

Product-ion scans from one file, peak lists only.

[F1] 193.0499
193.050 100
